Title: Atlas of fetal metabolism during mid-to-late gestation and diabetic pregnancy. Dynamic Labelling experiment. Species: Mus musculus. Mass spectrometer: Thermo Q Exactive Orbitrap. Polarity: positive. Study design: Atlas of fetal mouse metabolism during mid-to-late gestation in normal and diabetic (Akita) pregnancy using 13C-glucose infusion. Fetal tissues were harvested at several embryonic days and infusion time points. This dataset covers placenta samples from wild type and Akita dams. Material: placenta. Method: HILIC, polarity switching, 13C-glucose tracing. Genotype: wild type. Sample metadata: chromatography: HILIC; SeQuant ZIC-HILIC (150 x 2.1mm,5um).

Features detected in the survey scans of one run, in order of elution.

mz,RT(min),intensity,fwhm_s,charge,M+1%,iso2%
234.1331,8.20,5.4e3,74,-,-,-
258.2785,8.20,4.8e3,50,-,-,-
298.0959,8.26,5.4e4,20,-,-,-
465.9911,8.26,5.2e4,20,-,-,-
342.9822,8.26,4.0e4,20,-,-,-
364.9641,8.26,3.0e4,20,-,-,-
321.0003,8.26,2.9e4,17,-,-,-
424.0630,8.26,2.9e4,16,-,-,-
348.9902,8.26,2.4e4,20,-,-,-
261.0476,8.26,2.3e4,13,-,-,-
799.1347,8.26,2.3e4,16,-,-,-
732.4582,8.26,2.1e4,23,-,-,-
181.9799,8.26,1.7e4,20,-,-,-
306.0575,8.26,1.6e4,13,-,-,-
146.1649,8.26,1.4e4,62,-,-,-
878.7496,8.26,1.4e4,23,-,-,-
878.8493,8.26,1.3e4,27,-,-,-
878.9496,8.26,1.2e4,20,-,-,-
143.0233,8.26,1.0e4,16,-,-,-
264.0892,8.26,9.8e3,30,-,-,-
732.2060,8.26,9.6e3,27,-,-,-
375.0950,8.26,9.5e3,20,-,-,-
212.0755,8.26,9.0e3,50,-,-,-
203.9619,8.26,8.9e3,23,-,-,-
799.3180,8.26,8.8e3,20,-,-,-
212.0606,8.26,7.6e3,41,-,-,-
976.2765,8.26,7.3e3,27,-,-,-
569.0540,8.32,8.2e4,16,-,-,-
212.1053,8.32,6.5e4,88,-,-,-
327.0081,8.32,6.3e4,20,-,-,-
353.1130,8.32,6.1e4,16,-,-,-
213.0938,8.32,4.5e4,44,-,-,-
205.0347,8.32,4.5e4,20,-,-,-
148.0713,8.32,3.8e4,13,-,-,-
161.9924,8.32,3.6e4,23,-,-,-
446.0447,8.32,3.2e4,13,-,-,-
732.3746,8.32,3.0e4,20,-,-,-
732.5421,8.32,2.6e4,20,-,-,-
798.9534,8.32,2.6e4,27,-,-,-
591.0357,8.32,2.4e4,13,-,-,-
798.8628,8.32,2.4e4,27,-,-,-
124.9375,8.32,2.4e4,51,-,-,-
468.0271,8.32,2.3e4,16,-,-,-
639.1218,8.32,2.2e4,23,-,-,-
732.2918,8.32,2.0e4,20,3,119,-
230.1860,8.32,2.0e4,17,-,-,-
245.0734,8.32,1.9e4,13,-,-,-
223.0739,8.32,1.9e4,16,-,-,-
568.1825,8.32,1.8e4,27,-,-,-
142.0215,8.32,1.6e4,13,-,-,-
393.1183,8.32,1.5e4,37,-,-,-
471.9990,8.32,1.3e4,20,-,-,-
743.1302,8.32,1.3e4,27,-,-,-
220.0031,8.32,1.1e4,13,-,-,-
799.2269,8.32,1.1e4,23,-,-,-
186.1057,8.32,7.6e3,27,-,-,-
167.9794,8.32,5.9e3,20,-,-,-
198.1234,8.32,5.0e3,44,-,-,-
140.0704,8.32,4.6e3,27,-,-,-
335.0725,8.37,6.2e4,20,-,-,-
799.0452,8.37,2.3e4,20,-,-,-
422.2229,8.37,2.1e4,13,-,-,-
268.1020,8.37,2.0e4,17,-,-,-
798.7722,8.37,1.9e4,27,-,-,-
253.0077,8.37,1.8e4,27,-,-,-
810.6872,8.37,1.8e4,30,-,-,-
810.5059,8.37,1.6e4,27,-,-,-
262.1384,8.37,1.5e4,13,-,-,-
212.0780,8.37,1.5e4,68,-,-,-
357.0544,8.37,8.3e3,17,-,-,-
212.1274,8.37,8.3e3,57,-,-,-
613.0172,8.37,8.0e3,13,-,-,-
976.1645,8.37,7.7e3,17,3,90,-
101.1157,8.37,6.8e3,111,-,-,-
175.0823,8.42,7.0e4,17,-,-,-
137.0456,8.42,6.6e4,20,-,-,-
349.0533,8.42,2.6e4,20,-,-,-
321.9219,8.42,2.3e4,16,-,-,-
798.6811,8.42,1.5e4,34,-,-,-
810.5950,8.42,1.4e4,30,-,-,-
810.4147,8.42,1.2e4,20,-,-,-
304.1604,8.42,1.2e4,23,-,-,-
878.5488,8.42,1.1e4,20,-,-,-
810.7774,8.42,1.1e4,24,-,-,-
180.0871,8.42,9.9e3,30,-,-,-
314.1101,8.42,9.1e3,13,-,-,-
196.8777,8.42,7.9e3,30,-,-,-
441.8800,8.42,7.9e3,13,-,-,-
133.0606,8.42,5.0e3,20,-,-,-
305.9481,8.48,2.8e4,30,-,-,-
147.1125,8.48,2.5e4,20,-,-,-
372.1889,8.48,2.4e4,27,-,-,-
283.9664,8.48,2.2e4,23,-,-,-
748.2954,8.48,2.1e4,17,-,-,-
112.1080,8.48,1.8e4,44,-,-,-
298.1363,8.48,1.8e4,17,-,-,-
743.2966,8.48,1.2e4,20,-,-,-
118.0893,8.48,1.1e4,30,-,-,-
174.8956,8.48,9.1e3,20,-,-,-
425.9067,8.48,8.6e3,27,-,-,-
299.9403,8.48,6.4e3,16,-,-,-
337.1523,8.48,6.4e3,17,-,-,-
338.0753,8.54,6.7e4,17,-,-,-
158.9218,8.54,3.8e4,24,-,-,-
152.0703,8.54,3.2e4,24,-,-,-
278.8800,8.54,2.7e4,24,-,-,-
191.0659,8.54,2.2e4,20,-,-,-
110.0603,8.54,1.8e4,27,-,-,-
398.8385,8.54,1.6e4,20,-,-,-
377.1444,8.54,1.5e4,27,-,-,-
219.1336,8.54,1.3e4,27,-,-,-
403.9244,8.54,1.0e4,17,-,-,-
176.9613,8.54,1.0e4,27,-,-,-
234.1440,8.54,9.4e3,27,-,-,-
198.0757,8.54,7.7e3,17,-,-,-
260.8696,8.54,7.7e3,20,-,-,-
309.0935,8.54,6.2e3,20,-,-,-
298.9921,8.54,5.5e3,14,-,-,-
151.0694,8.54,5.4e3,14,-,-,-
94.0655,8.54,5.1e3,31,-,-,-
140.0105,8.54,4.8e3,17,-,-,-
262.9062,8.59,5.9e4,31,-,-,-
562.1530,8.59,5.8e4,20,1,26,-
315.0788,8.59,2.6e4,20,-,-,-
382.8645,8.59,2.2e4,24,-,-,-
247.1392,8.59,1.6e4,14,-,-,-
584.1348,8.59,1.2e4,14,-,-,-
380.8568,8.59,1.1e4,17,-,-,-
482.1965,8.59,1.0e4,17,-,-,-
83.0860,8.59,1.0e4,117,-,-,-
244.8955,8.59,1.0e4,34,-,-,-
240.9245,8.59,9.9e3,20,-,-,-
115.0486,8.59,9.1e3,20,-,-,-
213.0476,8.59,7.4e3,14,-,-,-
502.8228,8.59,5.4e3,17,-,-,-
84.0812,8.59,4.7e3,33,-,-,-
100.1123,8.65,8.7e4,111,-,-,-
447.0661,8.65,7.3e4,17,-,-,-
346.0397,8.65,3.5e4,24,-,-,-
233.1491,8.65,3.4e4,13,-,-,-
283.0181,8.65,3.1e4,27,1,23,-
109.0286,8.65,3.1e4,20,-,-,-
559.1565,8.65,1.5e4,34,-,-,-
231.0106,8.65,9.6e3,38,-,-,-
289.0380,8.65,8.2e3,20,-,-,-
880.3200,8.65,8.1e3,20,-,-,-
300.8907,8.65,7.7e3,31,-,-,-
880.6074,8.65,6.5e3,41,-,-,-
256.0744,8.65,6.0e3,17,-,-,-
368.0216,8.65,5.4e3,13,-,-,-
115.9642,8.65,4.9e3,20,-,-,-
131.0531,8.65,4.7e3,30,-,-,-
631.1476,8.70,5.7e4,17,-,-,-
178.9923,8.70,3.1e4,24,-,-,-
180.9037,8.70,3.0e4,61,-,-,-
653.1291,8.70,1.7e4,14,-,-,-
204.1337,8.70,1.6e4,20,-,-,-
220.0574,8.70,1.3e4,17,-,-,-
354.0348,8.70,1.2e4,71,-,-,-
285.1201,8.70,1.1e4,27,-,-,-
304.9999,8.70,9.3e3,24,-,-,-
249.0461,8.70,9.1e3,24,-,-,-
246.0360,8.70,9.0e3,20,-,-,-
183.9743,8.70,7.9e3,34,-,-,-
121.9661,8.70,7.8e3,137,-,-,-
137.0649,8.70,5.3e3,31,-,-,-
506.0971,8.76,7.1e4,20,1,17,-
232.1400,8.76,4.8e4,17,-,-,-
219.0048,8.76,4.8e4,17,-,-,-
522.0708,8.76,2.0e4,14,-,-,-
144.9928,8.76,1.7e4,75,-,-,-
528.0786,8.76,1.6e4,17,-,-,-
323.0104,8.76,1.3e4,13,-,-,-
222.0150,8.76,9.2e3,17,-,-,-
119.0855,8.76,6.8e3,85,-,-,-
125.0596,8.76,4.8e3,38,-,-,-
128.9534,8.81,8.2e4,17,-,-,-
244.0785,8.81,7.5e4,17,-,-,-
219.0261,8.81,4.0e4,17,-,-,-
181.0080,8.81,3.0e4,27,-,-,-
405.1984,8.81,2.3e4,263,1,23,-
261.1204,8.81,2.2e4,65,-,-,-
273.0361,8.81,1.8e4,21,-,-,-
313.0286,8.81,1.6e4,21,-,-,-
237.0150,8.81,1.4e4,17,-,-,-
220.0080,8.81,1.3e4,21,-,-,-
647.1152,8.81,1.2e4,21,-,-,-
116.1435,8.81,9.1e3,24,-,-,-
163.0598,8.81,8.4e3,21,-,-,-
303.0466,8.81,7.3e3,31,-,-,-
372.9508,8.81,7.3e3,20,-,-,-
196.9823,8.81,6.7e3,17,-,-,-
225.1229,8.81,4.2e3,61,-,-,-
252.9922,8.88,2.4e4,24,-,-,-
730.2351,8.88,2.3e4,31,1,38,-
145.0493,8.88,2.0e4,41,-,-,-
284.8879,8.88,1.5e4,71,-,-,-
85.0289,8.88,1.4e4,38,-,-,-
262.1500,8.88,1.3e4,17,-,-,-
139.1228,8.88,9.9e3,239,-,-,-
708.2529,8.88,7.9e3,31,-,-,-
162.9975,8.88,6.9e3,17,-,-,-
394.9326,8.88,6.4e3,17,-,-,-
325.1119,8.93,8.0e4,24,1,12,-
543.1305,8.93,3.0e4,27,1,27,-
487.1642,8.93,2.6e4,24,1,27,-
146.9800,8.93,2.2e4,192,-,-,-
198.0273,8.93,2.1e4,14,-,-,-
265.0076,8.93,1.0e4,17,-,-,-
505.1746,8.93,8.2e3,21,-,-,-
286.9896,8.93,7.5e3,17,-,-,-
87.0557,8.93,3.9e3,27,-,-,-
422.0346,8.99,6.5e4,17,-,-,-
589.0426,8.99,6.2e4,17,1,29,21
97.0288,8.99,4.3e4,21,-,-,-
611.0241,8.99,4.0e4,17,1,35,21
590.1072,8.99,2.8e4,17,-,-,-
705.7941,8.99,2.6e4,17,1,35,-
595.0625,8.99,1.9e4,17,-,-,-
738.2438,8.99,1.8e4,24,-,-,-
567.0603,8.99,1.6e4,14,-,-,-
587.0970,8.99,1.6e4,17,-,-,-
618.5729,8.99,1.5e4,24,-,-,-
592.0526,8.99,1.2e4,14,-,-,-
146.1649,8.99,1.2e4,851,-,-,-
292.9812,8.99,1.1e4,17,-,-,-
617.0445,8.99,1.0e4,17,-,-,-
307.0319,8.99,9.5e3,14,-,-,-
260.0522,8.99,8.3e3,17,-,-,-
549.5082,8.99,7.8e3,21,-,-,-
614.0337,8.99,7.1e3,14,-,-,-
171.0050,8.99,7.1e3,14,-,-,-
880.1773,8.99,6.0e3,31,-,-,-
180.1015,8.99,5.4e3,54,-,-,-
158.1649,8.99,4.3e3,55,-,-,-
144.1381,8.99,4.3e3,27,-,-,-
706.2239,9.04,7.1e4,24,-,-,-
205.1181,9.04,6.6e4,14,-,-,-
706.3670,9.04,6.5e4,21,-,-,-
705.9374,9.04,5.6e4,17,-,-,-
209.0684,9.04,5.1e4,65,-,-,-
988.3123,9.04,3.8e4,17,-,-,-
617.6961,9.04,3.7e4,21,1,21,-
706.5101,9.04,3.6e4,24,-,-,-
988.1113,9.04,3.5e4,24,-,-,-
618.4475,9.04,2.9e4,17,-,-,-
823.5933,9.04,2.8e4,21,2,67,-
102.1280,9.04,2.7e4,27,-,-,-
987.9113,9.04,2.6e4,24,1,36,-
988.5122,9.04,2.6e4,21,-,-,-
465.0494,9.04,2.5e4,14,-,-,-
134.0446,9.04,2.4e4,21,-,-,-
471.0576,9.04,2.1e4,14,-,-,-
823.9270,9.04,2.0e4,20,-,-,-
823.4258,9.04,2.0e4,24,3,129,-
988.7125,9.04,1.9e4,17,-,-,-
298.0518,9.04,1.8e4,14,-,-,-
112.1171,9.04,1.7e4,24,-,-,-
274.9728,9.04,1.6e4,34,-,-,-
633.0058,9.04,1.5e4,17,-,-,-
199.0321,9.04,1.3e4,13,-,-,-
160.9667,9.04,1.3e4,64,-,-,-
483.0135,9.04,1.1e4,14,-,-,-
461.1371,9.04,9.6e3,24,-,-,-
80.0499,9.04,5.3e3,78,-,-,-
129.0909,9.04,4.9e3,78,-,-,-
211.0667,9.04,4.7e3,55,-,-,-
101.0712,9.04,4.5e3,17,-,-,-
706.0808,9.11,7.5e4,24,-,-,-
706.6534,9.11,1.6e4,27,-,-,-
492.2399,9.11,1.6e4,13,-,-,-
289.1611,9.11,1.5e4,13,-,-,-
202.8854,9.11,1.3e4,64,-,-,-
549.3972,9.11,1.3e4,24,-,-,-
987.7090,9.11,1.2e4,17,-,-,-
549.6203,9.11,6.7e3,17,-,-,-
166.0859,9.11,4.1e3,34,-,-,-
220.8959,9.11,3.8e3,21,-,-,-
386.0460,9.16,6.8e4,17,-,-,-
408.0281,9.16,2.6e4,17,-,-,-
538.0818,9.16,2.0e4,17,-,-,-
306.8700,9.16,9.5e3,58,-,-,-
237.0759,9.16,5.0e3,34,-,-,-
283.0181,9.21,8.5e4,20,-,-,-
186.9116,9.21,4.4e4,58,-,-,-
243.0734,9.21,4.4e4,27,-,-,-
305.0000,9.21,4.0e4,17,-,-,-
145.0969,9.21,1.4e4,38,-,-,-
265.0555,9.21,1.4e4,31,-,-,-
112.1090,9.21,1.3e4,13,-,-,-
278.0627,9.21,1.2e4,13,-,-,-
266.8962,9.21,1.1e4,48,-,-,-
326.9819,9.21,1.0e4,13,-,-,-
424.9584,9.21,1.0e4,13,-,-,-
232.0401,9.21,7.2e3,61,-,-,-
127.0502,9.21,4.9e3,55,-,-,-
124.1121,9.21,4.7e3,57,-,-,-
175.0823,9.27,7.9e4,13,-,-,-
98.9845,9.27,5.4e4,17,-,-,-
127.0389,9.27,4.7e4,17,-,-,-
225.0152,9.27,4.0e4,17,-,-,-
318.1764,9.27,2.1e4,13,-,-,-
207.0050,9.27,1.8e4,17,-,-,-
133.0589,9.27,1.6e4,13,-,-,-
289.0381,9.27,1.3e4,13,-,-,-
140.0105,9.27,1.0e4,13,-,-,-
128.0423,9.27,8.9e3,13,-,-,-
234.1332,9.27,4.6e3,17,-,-,-
143.1177,9.33,8.7e3,24,-,-,-
112.0753,9.33,7.3e3,58,-,-,-
197.1533,9.33,5.3e3,112,-,-,-
422.0347,9.38,5.3e4,17,-,-,-
290.1451,9.38,4.5e4,13,-,-,-
426.9902,9.38,4.4e4,17,-,-,-
573.9475,9.38,3.7e4,17,-,-,-
262.1388,9.38,3.1e4,14,-,-,-
309.1648,9.38,3.0e4,14,-,-,-
337.1710,9.38,2.4e4,14,-,-,-
448.9719,9.38,2.2e4,17,-,-,-
595.9296,9.38,1.5e4,20,-,-,-
97.0288,9.38,1.5e4,27,-,-,-
671.9242,9.38,1.3e4,14,-,-,-
567.9394,9.38,1.1e4,14,-,-,-
195.9768,9.38,9.4e3,13,-,-,-
470.9542,9.38,9.0e3,14,-,-,-
693.9057,9.38,8.1e3,14,-,-,-
203.1835,9.38,4.7e3,71,-,-,-
94.0655,9.38,4.5e3,30,-,-,-
369.0223,9.38,4.5e3,20,-,-,-
210.0720,9.44,5.5e3,44,-,-,-
184.9197,9.44,4.7e3,41,-,-,-
80.0250,9.44,4.5e3,27,-,-,-
370.2324,9.44,4.4e3,85,-,-,-
193.1583,9.44,4.3e3,27,-,-,-
684.2537,9.50,8.3e4,24,1,28,7
710.5051,9.50,6.7e4,20,-,-,-
621.0667,9.50,4.5e4,20,-,-,-
667.2266,9.50,3.8e4,24,1,22,-
192.0499,9.50,3.4e4,17,-,-,-
325.1119,9.50,3.1e4,24,-,-,-
831.7504,9.50,2.2e4,17,3,109,-
831.5830,9.50,2.0e4,14,3,97,-
487.1643,9.50,1.5e4,24,-,-,-
220.9246,9.50,1.4e4,64,-,-,-
998.1017,9.50,1.4e4,17,-,-,-
649.2166,9.50,1.4e4,24,-,-,-
78.8807,9.50,1.3e4,14,-,-,-
78.8966,9.50,1.2e4,14,-,-,-
242.9068,9.50,1.1e4,55,-,-,-
263.0866,9.50,1.1e4,14,-,-,-
998.2995,9.50,9.7e3,14,-,-,-
705.1821,9.50,9.4e3,20,-,-,-
711.1903,9.50,9.2e3,24,-,-,-
997.7012,9.50,9.1e3,24,-,-,-
78.8648,9.50,8.7e3,14,-,-,-
900.2947,9.50,7.7e3,20,-,-,-
342.1384,9.50,6.3e3,17,-,-,-
283.1743,9.50,5.4e3,68,-,-,-
264.8886,9.50,4.9e3,34,-,-,-
144.9272,9.55,6.5e4,58,-,-,-
276.1546,9.55,5.5e4,14,-,-,-
994.1059,9.55,5.2e4,20,-,-,-
304.1606,9.55,4.9e4,14,-,-,-
827.7525,9.55,4.3e4,20,-,-,-
828.7551,9.55,4.1e4,20,-,-,-
445.1636,9.55,3.8e4,24,1,20,-
621.8184,9.55,3.6e4,20,-,-,-
993.1031,9.55,3.4e4,17,-,-,-
621.9431,9.55,1.9e4,24,-,-,-
112.1159,9.55,1.8e4,85,-,-,-
274.9096,9.55,1.5e4,41,-,-,-
250.8912,9.55,1.1e4,48,-,-,-
216.0658,9.55,1.0e4,146,-,-,-
809.1655,9.55,9.1e3,17,-,-,-
166.9746,9.55,8.9e3,51,-,-,-
713.0728,9.55,8.8e3,27,-,-,-
234.0643,9.55,8.3e3,75,-,-,-
78.9125,9.55,7.3e3,14,-,-,-
831.4155,9.55,6.8e3,20,-,-,-
124.0393,9.55,6.1e3,134,-,-,-
250.0369,9.55,4.7e3,13,-,-,-
744.0802,9.61,5.4e4,17,-,-,-
234.9171,9.61,3.3e4,44,-,-,-
226.9038,9.61,2.7e4,51,-,-,-
168.9458,9.61,2.0e4,44,-,-,-
372.5437,9.61,1.5e4,13,-,-,-
156.9482,9.61,1.3e4,13,-,-,-
234.0717,9.61,1.2e4,24,-,-,-
242.8779,9.61,9.1e3,55,-,-,-
252.0246,9.61,6.8e3,17,-,-,-
340.8817,9.61,6.6e3,41,-,-,-
119.0851,9.61,6.6e3,68,-,-,-
250.0451,9.61,6.1e3,17,-,-,-
290.8835,9.61,6.0e3,38,-,-,-
296.0508,9.61,5.4e3,17,-,-,-
260.1961,9.67,3.9e4,17,-,-,-
221.1488,9.67,2.5e4,20,-,-,-
404.0243,9.72,7.3e4,17,-,-,-
208.9820,9.72,4.0e4,17,-,-,-
230.9636,9.72,2.9e4,17,-,-,-
